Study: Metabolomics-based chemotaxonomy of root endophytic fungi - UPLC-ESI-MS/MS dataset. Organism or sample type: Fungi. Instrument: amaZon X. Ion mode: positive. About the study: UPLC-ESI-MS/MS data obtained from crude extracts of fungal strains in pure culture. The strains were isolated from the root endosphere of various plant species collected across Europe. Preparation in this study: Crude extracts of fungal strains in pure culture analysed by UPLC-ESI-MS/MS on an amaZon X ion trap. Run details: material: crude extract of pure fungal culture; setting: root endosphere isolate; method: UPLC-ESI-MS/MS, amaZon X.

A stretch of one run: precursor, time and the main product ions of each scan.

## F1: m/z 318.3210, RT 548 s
205.068,1054
219.004,5137
240.023,442
255.320,426
255.867,404
265.119,449
270.330,548
271.195,756
282.242,6313
285.174,459
298.101,1392
299.150,2637
300.326,10000
301.198,602

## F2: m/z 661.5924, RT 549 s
324.148,887
336.148,1110
543.281,812
598.256,983
615.278,1439
616.286,1011
625.275,817
626.221,1260
633.291,2556
634.310,982
642.202,1655
643.223,10000
644.204,2625
645.283,1667

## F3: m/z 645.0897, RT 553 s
288.024,311
290.098,892
306.068,424
308.091,338
317.135,312
338.216,388
349.271,703
494.241,424
609.257,372
625.274,2900
626.262,1157
627.278,10000
628.279,3479

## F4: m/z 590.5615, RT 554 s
235.042,2693
253.061,5674
310.272,2957
338.185,4038
356.203,1471
425.233,2263
457.261,2253
458.339,1493
485.258,3748
486.247,1621
503.302,1288
562.283,1840
572.273,10000
573.282,2737

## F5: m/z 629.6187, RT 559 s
226.154,1235
274.129,1775
275.056,5889
276.161,1215
292.108,4102
338.143,1526
356.181,1697
425.257,1962
496.268,1304
524.243,1719
542.266,2462
611.281,10000
612.272,9272
613.269,1570

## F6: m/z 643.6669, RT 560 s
288.048,1229
289.015,426
306.042,1065
338.204,682
425.349,374
482.269,497
494.313,358
538.268,575
599.294,2649
600.268,898
625.246,10000
626.235,2439
627.231,605

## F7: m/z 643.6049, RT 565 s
288.067,1414
289.096,359
306.063,1259
338.200,488
425.245,508
482.260,733
494.282,541
495.287,391
598.258,425
599.249,2979
600.245,931
625.254,10000
626.230,3350
627.321,527

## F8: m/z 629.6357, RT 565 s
274.089,1808
275.075,3054
292.061,4912
316.071,1135
338.137,1621
356.206,1509
425.199,1949
496.228,1495
524.273,1249
542.175,1169
601.312,2241
611.230,10000
612.292,9434
613.288,2446

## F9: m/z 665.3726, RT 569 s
328.047,739
360.216,1637
437.268,810
443.214,1026
504.240,971
516.292,3235
517.299,852
534.265,10000
535.267,2939
536.243,529
560.189,1259
621.308,1362
622.310,512
647.260,637

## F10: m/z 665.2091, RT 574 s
197.016,701
328.075,572
335.101,695
360.221,1360
437.308,659
443.187,1107
504.244,1049
516.266,3201
517.206,524
534.265,10000
535.259,2651
560.240,1219
621.238,1410
647.240,916

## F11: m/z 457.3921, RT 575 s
223.157,896
251.069,10000
252.054,3210
253.055,666
267.042,2402
336.955,2306
367.080,734
411.129,1007
413.122,842
415.104,688
437.280,681
439.092,6255
440.101,1733
441.056,849

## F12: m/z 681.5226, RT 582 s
326.983,4736
329.122,1488
346.197,993
377.208,10000
378.255,1891
497.247,1045
550.268,1225
611.273,2469
651.267,952
655.348,1489
663.196,2032
664.169,2477
665.315,2788
666.317,2322

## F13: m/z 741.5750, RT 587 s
411.191,804
429.135,668
493.085,888
659.122,3574
660.084,2288
677.025,10000
678.017,2905

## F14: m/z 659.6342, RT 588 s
338.221,462
399.128,5752
400.072,1599
409.129,864
411.141,1356
412.137,478
577.171,713
578.201,636
595.157,1053
624.206,461
641.199,1302
642.207,10000
642.787,922
643.235,3665

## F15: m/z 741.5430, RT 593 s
411.176,608
493.093,822
659.115,3296
660.083,2367
676.542,308
677.059,10000
678.006,2776

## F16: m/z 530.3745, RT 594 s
157.040,1026
158.088,1411
175.078,4917
176.011,380
226.189,445
328.220,429
356.182,10000
357.228,1064
512.278,1228

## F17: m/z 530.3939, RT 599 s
157.065,723
158.067,790
175.091,5674
176.097,435
226.200,1025
356.206,10000
357.217,2598
427.129,884
428.131,460
438.200,503
453.119,1071
512.278,1621
513.186,458
513.946,367

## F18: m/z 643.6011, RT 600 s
226.241,520
288.048,1429
292.044,475
306.092,898
464.261,409
494.240,531
556.149,436
598.231,422
599.275,3110
600.310,840
615.267,665
625.279,10000
626.315,4192
627.280,1469

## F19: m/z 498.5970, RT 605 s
236.135,1009
480.364,10000
481.300,3235
482.378,607

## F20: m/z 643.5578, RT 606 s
226.198,334
288.046,1741
289.093,411
306.069,1400
338.164,613
425.301,402
494.258,358
508.234,439
599.270,3125
600.281,710
624.526,329
625.258,10000
626.269,4004
627.249,901

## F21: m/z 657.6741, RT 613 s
283.153,1271
288.060,1321
306.081,1166
407.318,2074
425.318,1531
612.174,1499
613.275,2327
614.372,940
628.298,1447
630.175,1026
638.238,1635
639.255,10000
640.238,4563
641.332,2166

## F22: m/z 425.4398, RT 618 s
253.207,1195
269.099,1187
283.111,3291
300.177,1188
301.143,1842
319.179,1637
323.259,1122
337.209,2491
361.317,1052
377.230,2188
379.260,2559
389.241,1129
407.229,10000
408.300,1846

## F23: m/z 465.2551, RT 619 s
149.031,4438
326.170,3816
375.741,3916
376.321,4258
384.466,3547
385.261,3508
389.252,3508
419.354,3691
429.294,4875
444.923,4814
447.218,10000
448.280,6304
449.214,4207
450.016,7822

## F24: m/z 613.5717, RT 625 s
226.220,5210
259.101,8281
276.089,10000
316.138,2852
338.220,8696
356.184,6172
409.265,4922
496.313,7178
524.239,7866
542.171,9712
543.217,2881
585.287,4609
595.244,2856
596.246,3970

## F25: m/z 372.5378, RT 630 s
116.125,6650
117.160,957
265.265,451
268.254,430
282.286,6523
283.226,4783
284.220,682
300.248,10000
301.239,3003
310.246,414
336.333,565
353.320,573
354.362,4192
355.293,1309

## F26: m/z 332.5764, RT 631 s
240.273,10000
241.267,1860
253.100,312
271.199,1046

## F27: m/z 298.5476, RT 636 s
111.084,3372
160.959,2661
172.147,2515
195.928,3660
228.272,3408
238.022,4924
239.053,3569
263.241,2690
267.147,2319
268.264,10000
270.318,2389
278.178,4055
279.108,5024
280.062,6099

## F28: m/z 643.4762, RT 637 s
288.065,1410
289.075,491
306.096,1262
338.315,444
425.300,594
482.247,503
483.211,383
494.188,453
599.286,3430
600.280,710
615.240,400
625.241,10000
626.226,3315
627.238,535

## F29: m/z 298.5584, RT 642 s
142.990,9434
147.177,6060
180.021,2673
183.116,6504
216.177,4319
248.209,8159
254.022,8706
261.136,665
279.193,10000
280.210,4895
296.929,4304

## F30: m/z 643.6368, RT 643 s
270.077,504
288.112,1265
289.037,402
306.091,881
338.187,495
425.204,611
482.221,441
494.259,872
598.246,441
599.285,3367
600.270,676
625.255,10000
626.263,3660
627.304,536

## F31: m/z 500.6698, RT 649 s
236.143,1008
482.377,10000
483.376,3379
484.431,551
485.270,350

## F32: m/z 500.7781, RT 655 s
177.098,413
236.146,842
291.210,859
359.188,2734
419.175,4243
420.230,1326
421.203,1631
422.225,569
481.364,695
482.406,8423
483.318,3318
484.330,402
485.264,10000
497.971,483

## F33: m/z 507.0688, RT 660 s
243.054,1344
259.114,826
287.119,911
299.142,4385
300.091,971
349.091,7764
350.128,2234
381.152,7280
382.187,1398
385.243,1035
421.181,2245
429.327,10000
431.202,1078
489.240,1266

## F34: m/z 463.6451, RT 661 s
199.058,1032
215.080,1075
255.152,2380
323.116,3616
324.157,888
337.169,10000
338.254,853
377.198,1373
385.287,2925
417.290,886
433.253,2291
435.346,2908
445.249,4126
446.301,1752

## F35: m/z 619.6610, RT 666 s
499.330,10000
500.326,2903
501.338,484
539.290,1184

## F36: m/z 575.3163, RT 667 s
239.042,435
411.295,370
455.306,10000
456.327,2139
495.294,5298
496.354,1132

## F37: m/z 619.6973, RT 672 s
499.358,10000
500.335,2864
501.400,369
539.283,1423
561.304,698
562.376,336

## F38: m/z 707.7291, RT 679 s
587.410,10000
588.335,2903
589.409,657
627.322,379

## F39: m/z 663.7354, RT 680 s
336.190,698
543.358,10000
544.345,2727
545.385,469
549.268,989
551.340,366
583.371,692

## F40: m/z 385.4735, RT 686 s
177.127,2996
215.162,2651
217.043,2881
235.147,2202
237.116,2395
285.251,6792
324.326,10000
325.396,2900
328.336,5352
340.351,3333
366.350,5244
366.863,2944
367.231,9995
367.991,2499

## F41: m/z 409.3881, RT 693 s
195.077,1212
213.108,2976
251.169,1632
263.186,1321
265.134,1440
267.141,10000
268.185,1532
295.212,1471
307.260,1007
309.183,4297
310.195,1091
321.209,3152
391.293,3022
392.254,784

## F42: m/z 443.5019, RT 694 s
261.071,1771
271.079,2411
301.173,2000
322.261,1617
363.295,2520
372.395,1951
383.265,2603
407.231,1675
411.242,8052
412.208,3005
423.341,1583
424.290,10000
425.315,7344
426.281,3120

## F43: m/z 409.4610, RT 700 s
267.161,3311
268.137,2046
283.117,1089
309.181,1055
334.125,10000
335.142,6025
336.110,2932
373.259,1422
378.147,4873
379.161,1263
381.248,1317
390.278,1841
391.246,4419
392.214,1425

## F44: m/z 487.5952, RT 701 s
235.178,1311
253.156,1412
305.121,10000
306.122,1277
341.205,1197
369.397,1512
384.449,1514
429.199,3049
440.167,1566
441.249,1843
443.213,1458
468.125,1470
469.309,2769
470.270,2559

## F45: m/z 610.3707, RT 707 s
328.074,399
330.139,2108
331.065,463
332.081,10000
333.152,2157

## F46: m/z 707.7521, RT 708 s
330.158,2400
332.057,1045
332.223,1345
352.130,1116
479.270,1803
561.326,1883
587.316,10000
588.390,2746
607.304,1316
625.148,2090
627.271,1375
635.320,989
688.404,1530
693.447,999

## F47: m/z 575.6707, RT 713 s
268.147,1533
311.211,2533
332.138,2036
333.179,1804
455.329,10000
456.273,3923
477.251,2243
495.258,3552
517.397,1969
531.281,2022
542.401,1727
556.251,1854
557.269,1593
558.498,1926

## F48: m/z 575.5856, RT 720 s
393.143,2153
455.314,10000
456.363,2722
464.252,4470
476.231,4829
477.208,3643
494.840,2031
495.310,4619
515.212,1681
540.218,1741
556.200,2328
557.416,2764
558.075,2061
558.952,2097

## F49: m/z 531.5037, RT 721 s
272.152,3452
273.223,4775
412.308,3865
451.255,5342
473.412,3884
485.230,4666
494.391,2771
511.391,4612
512.131,2732
512.372,2729
513.078,2734
513.278,2803
514.239,3835
515.203,10000

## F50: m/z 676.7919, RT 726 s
218.025,881
232.088,1031
336.170,7661
337.172,1722
350.151,3364
351.174,1240
354.136,1608
449.228,1359
463.254,2480
549.279,4521
550.271,1283
563.279,10000
564.268,2235
658.256,1050

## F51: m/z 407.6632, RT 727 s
211.149,1100
263.123,1250
265.141,1278
267.157,4214
268.217,1232
307.209,1610
309.128,1070
319.188,3042
332.192,1771
347.210,1572
365.224,10000
366.232,1179
389.275,1425
390.220,3301

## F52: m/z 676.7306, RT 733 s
336.176,8735
337.156,830
350.142,3513
351.153,1163
449.225,1433
463.242,2355
481.248,2224
549.237,3877
550.238,1315
557.272,1320
563.270,10000
564.240,2372
658.228,1125
658.526,1108

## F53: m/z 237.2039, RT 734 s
119.075,2822
147.108,3354
159.069,8701
159.985,4546
175.050,4678
176.049,4089
189.103,10000
189.926,5151
191.175,7695
191.975,7188
203.067,8047
207.079,4180
217.222,3296
219.198,7725

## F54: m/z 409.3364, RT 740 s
159.068,635
175.093,577
199.102,1355
209.067,709
211.132,8530
212.059,1287
225.153,1207
251.214,806
265.050,577
269.167,10000
270.189,2095
284.898,579
321.183,851
391.247,2561

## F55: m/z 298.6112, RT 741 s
156.146,2402
185.157,2720
193.178,2240
201.116,2025
209.960,2644
227.023,3625
233.178,2913
244.272,1885
253.149,2017
279.177,10000
279.978,2161
280.177,3430
281.226,5396
296.742,3171

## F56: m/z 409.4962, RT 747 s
123.117,785
175.104,996
185.010,905
211.130,5688
212.153,858
251.098,1158
267.187,962
269.153,10000
270.187,1500
285.128,823
336.152,1493
390.342,704
391.248,2964
392.240,1132

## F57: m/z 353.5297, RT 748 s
113.115,1083
155.022,1964
207.147,2683
214.274,1187
223.115,2102
240.085,1484
261.867,1669
269.209,2000
279.147,2693
314.897,5439
332.115,1151
334.078,10000
335.129,3616
340.833,1107

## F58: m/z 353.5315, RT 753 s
226.945,808
253.178,683
277.200,1229
292.116,734
295.089,948
306.236,775
311.188,910
313.197,740
323.980,862
332.034,1062
334.145,10000
335.145,2032
336.105,1053
342.221,768

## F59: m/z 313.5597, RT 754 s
123.078,2374
139.147,1335
151.071,1328
164.178,933
186.084,976
199.131,1249
220.959,968
252.162,996
280.116,1315
293.303,3047
294.246,1597
295.150,1846
296.322,10000
297.269,1404

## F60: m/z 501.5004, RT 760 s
359.184,3499
394.132,5312
402.146,4641
403.258,4541
413.142,3530
441.270,4329
442.759,3291
443.315,10000
457.243,3477
469.291,3230
482.310,9321
483.197,4543
483.373,3674
485.201,7690

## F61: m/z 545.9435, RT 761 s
279.196,1737
349.215,2288
368.242,10000
368.753,9912
369.243,4875
377.285,1406
486.369,1407
498.150,1479
501.184,2053
504.151,1646
526.384,1448
527.265,2173
528.229,1967
529.312,2725

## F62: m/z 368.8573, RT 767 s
209.964,7510
229.115,3184
257.210,3999
268.141,3264
274.897,3354
279.084,3694
283.083,3074
286.272,5645
324.158,10000
333.116,8296
345.179,3674
349.298,4297
350.289,4128
352.397,3259

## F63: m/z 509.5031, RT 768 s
171.065,4187
283.115,5513
422.168,3401
436.283,5342
449.197,6157
451.258,4824
462.324,3745
463.313,5366
464.219,3635
466.331,3462
490.152,3689
491.331,10000
493.206,9922
493.425,9741

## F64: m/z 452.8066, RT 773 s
172.220,960
310.329,1172
312.367,10000
313.352,2517

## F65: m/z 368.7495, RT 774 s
145.015,3242
186.928,3369
229.272,3289
239.061,3306
281.151,5718
285.920,3540
324.293,10000
345.397,3352
350.183,4661
351.028,3279
352.025,5688
352.681,5029
356.805,4795
362.834,4509

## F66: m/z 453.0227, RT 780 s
295.108,2075
309.135,6987
312.385,9971
313.302,2023
325.143,5220
410.314,1996
411.192,8262
413.203,10000
431.428,1975
431.946,2101
432.756,2430
433.136,1843
433.440,2438
434.258,1396

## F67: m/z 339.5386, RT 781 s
153.140,432
195.148,495
199.160,601
213.135,482
227.182,1002
251.190,449
255.153,796
265.253,595
269.237,649
283.240,461
303.324,3057
304.253,900
321.252,10000
322.324,2279

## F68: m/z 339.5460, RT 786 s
105.115,440
107.105,462
135.081,538
153.171,442
195.084,771
213.221,770
227.051,776
238.222,711
255.261,607
269.284,445
283.195,448
303.268,2817
321.302,10000
322.260,1700

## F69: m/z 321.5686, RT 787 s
109.053,1252
111.053,1110
121.102,1163
169.116,1827
205.147,1234
207.053,1276
247.210,1156
251.241,1266
265.164,1194
276.991,1066
284.105,1133
300.772,1658
303.283,10000
304.332,6035

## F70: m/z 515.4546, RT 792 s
257.217,1406
283.266,533
284.259,1703
347.228,556
395.318,10000
396.268,2041
397.260,400
435.218,3782
435.375,1711
436.277,806
454.984,389
457.358,414
470.229,433
505.191,384

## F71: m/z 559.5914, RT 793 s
439.341,10000
440.339,2046
441.417,386
455.328,420
479.330,2417
480.332,577

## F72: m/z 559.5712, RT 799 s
239.151,308
439.333,10000
440.364,2397
455.349,404
479.333,2196
480.382,368

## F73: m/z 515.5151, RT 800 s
309.178,872
337.366,767
395.347,10000
396.268,2247
411.253,769
434.871,791
435.329,8906
436.320,1826
456.398,842
469.366,1076
483.230,792
491.957,748
496.321,1086
506.209,826

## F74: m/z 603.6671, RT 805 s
483.379,10000
484.366,2207
499.341,432
523.334,2015
524.311,576

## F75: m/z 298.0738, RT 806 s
109.122,7002
110.053,5537
135.053,4155
148.018,6289
159.120,5913
170.125,10000
172.897,4028
185.178,3689
210.137,4297
239.169,5293
278.046,7217
280.087,4153
281.883,6338
285.897,3809

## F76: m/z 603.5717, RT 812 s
483.352,10000
484.349,2059
499.363,389
523.311,2169
524.333,712

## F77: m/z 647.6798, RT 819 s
527.372,10000
528.369,2561
529.419,378
567.378,1028

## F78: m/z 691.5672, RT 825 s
571.373,10000
572.340,3462
573.393,550
611.322,508
689.465,1109

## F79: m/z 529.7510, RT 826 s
176.897,3904
304.992,5229
311.172,8691
312.164,2705
431.303,5239
447.428,2742
451.337,3818
473.253,10000
483.351,8369
500.670,4502
506.335,4753
511.116,2986
511.385,4910
512.428,6035

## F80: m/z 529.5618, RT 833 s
195.058,2769
320.078,2981
349.151,4299
360.349,4858
393.286,4976
421.084,5771
421.382,2817
471.343,3835
473.372,3518
483.347,10000
484.307,5073
485.259,5601
510.336,3770
511.334,8682

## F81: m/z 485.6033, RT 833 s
228.135,3245
285.272,4395
313.218,5615
345.110,4536
421.313,3640
427.249,5913
429.283,3369
445.228,5146
461.273,4070
464.898,3672
466.145,4785
466.417,4893
467.254,10000
469.286,4429

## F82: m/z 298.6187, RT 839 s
148.049,2065
159.091,2700
161.131,1832
186.904,2002
199.053,3838
200.115,2301
209.053,3596
222.991,2231
231.772,4509
248.896,2966
279.101,10000
280.240,2668
280.932,2212
281.150,2416

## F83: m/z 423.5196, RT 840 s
185.108,2335
195.034,3135
213.063,1964
267.154,10000
268.135,3203
307.169,2786
321.165,5049
341.265,2015
342.301,1647
377.188,5337
391.266,3411
394.231,1798
405.324,3960
406.250,2111

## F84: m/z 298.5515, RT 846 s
145.084,2111
175.022,6865
186.959,2610
227.136,3984
238.084,2827
243.053,2430
254.897,3928
265.085,2209
277.272,2394
279.134,10000
280.053,4792
281.167,2820
282.209,4458
293.334,2413

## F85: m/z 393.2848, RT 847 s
113.117,1127
149.019,10000
150.038,1008
167.044,2220
253.187,886
260.083,1141
263.156,988
267.146,2159
279.095,4807
281.176,5332
282.152,759
303.193,1062
321.148,883
375.235,1133

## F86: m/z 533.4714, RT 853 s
195.070,10000
196.105,1289
251.039,2271
251.153,685
252.122,681
255.090,1030
339.264,2812
340.384,556
361.188,717
363.223,949
391.327,723
514.212,558
515.150,555
531.361,1902

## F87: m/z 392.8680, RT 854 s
112.966,620
149.022,10000
149.969,850
167.004,2922
168.053,494
253.171,1647
260.006,975
260.959,508
279.063,4480
280.119,1040
281.198,1549
282.320,677
291.122,455
375.343,2465

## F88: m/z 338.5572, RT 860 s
123.124,653
135.158,765
149.148,790
163.131,981
177.085,978
191.188,970
233.286,674
247.200,917
254.265,816
268.238,1108
303.294,10000
304.265,1965
321.248,6455
322.273,1654

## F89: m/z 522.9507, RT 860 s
270.318,8188
271.311,892
296.240,411
298.347,10000
299.329,1837

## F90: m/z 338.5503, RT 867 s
107.063,500
111.092,1212
135.149,461
149.135,1863
163.143,1422
191.101,745
207.113,503
212.146,851
254.212,720
296.156,452
303.300,9258
304.296,825
321.305,10000
322.298,928

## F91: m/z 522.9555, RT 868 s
255.242,944
270.339,7549
296.245,949
297.289,1343
298.358,10000
360.233,767
361.289,523
392.176,514
461.327,1245
463.232,726
465.388,809
477.274,842
503.399,647
506.211,1028
